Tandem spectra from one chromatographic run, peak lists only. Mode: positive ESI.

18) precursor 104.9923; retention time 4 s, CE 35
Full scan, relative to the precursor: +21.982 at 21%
64.016   100 / 95.049   98 / 79.054   55 / 77.039   46 / 60.967   34

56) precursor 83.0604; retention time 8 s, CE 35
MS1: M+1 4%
42.034   100

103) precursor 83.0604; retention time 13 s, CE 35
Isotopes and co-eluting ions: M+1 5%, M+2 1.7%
42.034   100

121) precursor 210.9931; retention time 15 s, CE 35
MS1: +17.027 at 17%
43.018   100 / 55.054   76 / 114.971   38 / 67.054   37 / 115.859   35 / 69.070   31 / 115.864   28 / 43.944   27 / 86.945   26

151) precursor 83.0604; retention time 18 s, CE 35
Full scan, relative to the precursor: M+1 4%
42.034   100

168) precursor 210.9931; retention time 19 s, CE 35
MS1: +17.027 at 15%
43.018   100 / 95.085   70 / 67.054   63 / 81.070   57 / 55.054   50 / 196.028   41 / 187.991   40 / 115.877   37 / 195.086   36 / 207.124   35

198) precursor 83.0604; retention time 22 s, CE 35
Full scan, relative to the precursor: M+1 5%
42.034   100

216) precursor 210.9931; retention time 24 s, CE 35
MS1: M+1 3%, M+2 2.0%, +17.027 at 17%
43.018   100 / 109.101   45 / 55.054   39 / 57.070   39 / 157.073   38 / 67.054   37 / 95.085   33 / 81.044   33 / 47.033   33 / 167.812   33

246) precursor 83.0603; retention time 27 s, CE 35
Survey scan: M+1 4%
42.034   100

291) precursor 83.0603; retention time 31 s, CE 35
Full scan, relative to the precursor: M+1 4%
42.034   100

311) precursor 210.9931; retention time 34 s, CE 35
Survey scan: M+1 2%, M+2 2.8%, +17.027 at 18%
43.018   100 / 55.054   61 / 86.945   48 / 82.052   47 / 93.070   46 / 95.085   45 / 67.054   40 / 112.010   37 / 182.049   36 / 78.051   35

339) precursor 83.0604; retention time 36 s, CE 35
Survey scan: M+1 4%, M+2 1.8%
42.034   100

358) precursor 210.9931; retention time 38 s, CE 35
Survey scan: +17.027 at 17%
43.018   100 / 95.085   72 / 81.070   63 / 57.070   49 / 55.054   48 / 79.054   44 / 151.122   38 / 188.008   37 / 119.085   36 / 81.045   35

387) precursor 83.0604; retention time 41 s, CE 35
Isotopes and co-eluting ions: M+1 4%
42.034   100

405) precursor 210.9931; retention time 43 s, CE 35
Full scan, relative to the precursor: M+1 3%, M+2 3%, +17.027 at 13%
43.018   100 / 95.085   74 / 67.054   66 / 69.883   39 / 156.111   39 / 77.034   37 / 114.118   37 / 111.081   33 / 57.070   32 / 86.945   32

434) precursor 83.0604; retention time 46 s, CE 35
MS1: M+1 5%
42.034   100

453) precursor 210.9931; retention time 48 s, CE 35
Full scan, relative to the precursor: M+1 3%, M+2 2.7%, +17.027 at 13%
43.018   100 / 55.054   62 / 95.085   54 / 57.070   46 / 81.070   45 / 72.097   36 / 57.034   32

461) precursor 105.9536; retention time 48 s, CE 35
88.075   100 / 70.065   97 / 44.049   69 / 45.033   51 / 42.034   42 / 65.038   26

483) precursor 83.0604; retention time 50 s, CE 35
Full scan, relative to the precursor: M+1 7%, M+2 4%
42.034   100

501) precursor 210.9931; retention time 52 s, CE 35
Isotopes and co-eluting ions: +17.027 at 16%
43.018   100 / 95.085   65 / 55.054   62 / 81.070   61 / 81.045   52 / 67.054   42 / 74.911   39 / 41.068   34

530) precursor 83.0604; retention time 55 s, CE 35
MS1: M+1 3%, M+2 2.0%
42.034   100

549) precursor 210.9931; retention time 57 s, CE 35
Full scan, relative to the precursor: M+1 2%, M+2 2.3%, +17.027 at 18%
43.018   100 / 95.085   65 / 81.070   63 / 69.070   41 / 181.831   33 / 111.879   33 / 118.983   32

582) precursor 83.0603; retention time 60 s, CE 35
42.034   100

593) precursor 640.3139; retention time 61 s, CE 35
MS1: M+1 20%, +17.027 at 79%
640.315   100 / 339.029   83 / 584.252   82 / 83.049   62 / 338.026   57 / 147.117   56 / 528.190   55 / 395.091   47 / 583.246   43 / 527.184   36

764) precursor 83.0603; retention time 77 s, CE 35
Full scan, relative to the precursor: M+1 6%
42.034   100

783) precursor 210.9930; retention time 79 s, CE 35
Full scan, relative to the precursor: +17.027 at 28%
81.044   100 / 43.018   76 / 59.049   63 / 95.060   63 / 95.085   60 / 107.085   52 / 86.954   47 / 57.070   47 / 93.070   46 / 65.095   44

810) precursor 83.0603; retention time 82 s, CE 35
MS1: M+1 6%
42.034   100

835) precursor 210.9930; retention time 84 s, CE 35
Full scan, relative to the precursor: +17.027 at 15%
43.018   100 / 67.054   94 / 95.085   68 / 55.054   59 / 82.052   50 / 91.054   45 / 107.086   41 / 66.988   40 / 54.922   39 / 151.081   38

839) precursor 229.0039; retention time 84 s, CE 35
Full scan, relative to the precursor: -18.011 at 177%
95.085   100 / 205.987   99 / 60.044   97 / 81.070   94 / 145.966   93 / 67.054   82 / 109.101   81 / 163.977   79 / 55.054   77 / 43.018   53

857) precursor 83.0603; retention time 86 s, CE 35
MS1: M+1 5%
42.034   100

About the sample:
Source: Homo sapiens
Acquired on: Thermo Orbitrap Fusion Lumos Tribrid
Sample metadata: health: leukemia, short-term responder to CD19 CAR T therapy; method: HILIC positive mode; treatment: untreated control; material: CAR-T cells
Project: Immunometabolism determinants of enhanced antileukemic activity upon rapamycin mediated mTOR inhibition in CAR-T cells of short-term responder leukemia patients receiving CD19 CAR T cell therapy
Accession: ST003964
